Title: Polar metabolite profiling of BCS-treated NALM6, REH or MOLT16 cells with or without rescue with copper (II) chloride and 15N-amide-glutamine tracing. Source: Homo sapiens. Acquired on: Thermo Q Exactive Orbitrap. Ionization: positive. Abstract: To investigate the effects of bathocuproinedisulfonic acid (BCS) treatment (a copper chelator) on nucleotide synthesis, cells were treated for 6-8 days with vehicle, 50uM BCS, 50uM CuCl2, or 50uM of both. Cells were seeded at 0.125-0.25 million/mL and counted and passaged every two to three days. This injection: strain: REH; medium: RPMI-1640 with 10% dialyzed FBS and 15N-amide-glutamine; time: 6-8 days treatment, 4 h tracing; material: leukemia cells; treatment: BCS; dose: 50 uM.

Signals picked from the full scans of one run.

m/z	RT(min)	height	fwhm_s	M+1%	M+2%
128.051	2.91	2.0e5	10	-	-
227.103	2.91	1.8e5	83	-	-
355.004	2.91	1.7e5	26	-	-
213.059	2.91	1.7e5	29	-	-
148.087	2.91	1.6e5	31	-	-
163.112	2.91	1.3e5	50	-	-
194.093	2.91	1.3e5	34	-	-
136.039	2.91	1.3e5	22	-	-
576.088	2.94	2.8e5	21	-	-
179.082	2.94	1.8e5	57	-	-
324.016	2.94	1.6e5	21	-	-
89.071	2.94	1.5e5	32	-	-
191.101	2.94	1.4e5	28	-	-
199.144	2.94	1.3e5	41	-	-
358.069	2.96	2.5e5	22	-	-
162.103	2.96	1.7e5	21	-	-
212.103	2.96	1.6e5	31	-	-
352.058	2.96	1.4e5	26	-	-
371.107	2.96	1.4e5	50	-	-
192.069	2.96	1.3e5	18	-	-
363.024	2.98	8.8e5	21	16	-
378.998	2.98	2.4e5	19	-	-
524.098	2.98	2.4e5	53	-	-
355.062	2.98	2.0e5	18	-	-
324.063	2.98	1.9e5	35	-	-
142.123	2.98	1.4e5	53	-	-
208.170	2.98	1.4e5	37	-	-
202.108	2.98	1.4e5	12	-	-
254.084	2.98	1.3e5	6	-	-
90.055	2.98	1.3e5	10	-	-
323.032	3.01	7.3e5	24	-	-
304.298	3.01	5.4e5	43	-	-
396.084	3.01	5.1e5	31	24	-
194.045	3.01	3.1e5	19	-	-
114.055	3.01	3.0e5	41	-	-
332.330	3.01	2.0e5	51	-	-
307.037	3.01	1.8e5	18	-	-
268.128	3.01	1.4e5	24	-	-
203.062	3.01	1.1e5	15	-	-
141.066	3.03	5.4e5	41	-	-
547.060	3.03	3.0e5	37	-	-
211.071	3.03	2.4e5	74	-	-
681.478	3.03	1.4e5	79	-	-
188.128	3.03	1.4e5	40	-	-
761.986	3.03	1.1e5	13	-	-
297.107	3.06	2.9e5	54	-	-
168.011	3.06	2.1e5	21	-	-
257.113	3.06	1.4e5	37	-	-
268.092	3.06	1.2e5	34	-	-
271.091	3.08	6.9e5	37	15	-
170.118	3.08	2.8e5	40	-	-
327.117	3.08	1.9e5	61	-	-
166.050	3.08	1.2e5	40	-	-
302.242	3.08	1.2e5	9	-	-
255.061	3.08	1.1e5	12	-	-
757.550	3.08	1.1e5	15	-	-
261.047	3.08	1.0e5	7	-	-
445.108	3.11	9.1e5	61	25	-
130.086	3.11	3.4e5	46	-	-
154.990	3.11	3.1e5	72	-	-
132.066	3.11	2.9e5	32	-	-
185.045	3.11	2.9e5	21	-	-
164.144	3.11	1.2e5	29	-	-
414.005	3.13	1.4e5	18	-	-
239.102	3.16	1.7e5	48	-	-
140.071	3.16	1.6e5	25	-	-
178.159	3.16	1.4e5	73	-	-
305.302	3.18	1.3e5	28	-	-
196.108	3.21	1.8e5	57	-	-
500.876	3.21	1.3e5	20	-	-
217.071	3.21	1.0e5	15	-	-
340.112	3.23	7.8e5	34	19	-
498.880	3.23	5.6e5	32	-	-
254.113	3.23	1.3e5	20	-	-
166.090	3.23	1.3e5	37	-	-
199.072	3.23	1.0e5	18	-	-
126.055	3.25	5.1e5	28	-	-
158.118	3.25	1.0e5	18	-	-
103.087	3.25	9.6e4	13	-	-
136.087	3.28	7.4e5	35	-	-
139.087	3.28	5.3e5	20	-	-
184.084	3.28	1.6e5	15	-	-
290.240	3.28	1.2e5	15	-	-
537.193	3.28	1.1e5	49	-	-
204.123	3.30	2.4e5	34	-	-
484.900	3.30	2.3e5	36	-	-
626.010	3.30	2.3e5	16	-	-
253.081	3.30	1.9e5	64	-	-
167.095	3.30	1.6e5	16	-	-
147.077	3.30	1.6e5	9	-	-
942.814	3.30	1.3e5	20	-	-
499.882	3.30	1.1e5	9	-	-
142.050	3.33	5.4e5	36	-	-
185.084	3.33	4.6e5	10	-	-
311.086	3.33	2.3e5	22	-	-
420.317	3.33	1.3e5	116	-	-
193.159	3.33	1.2e5	71	-	-
309.226	3.33	1.2e5	19	-	-
158.081	3.33	1.1e5	16	-	-
284.123	3.33	1.1e5	28	-	-
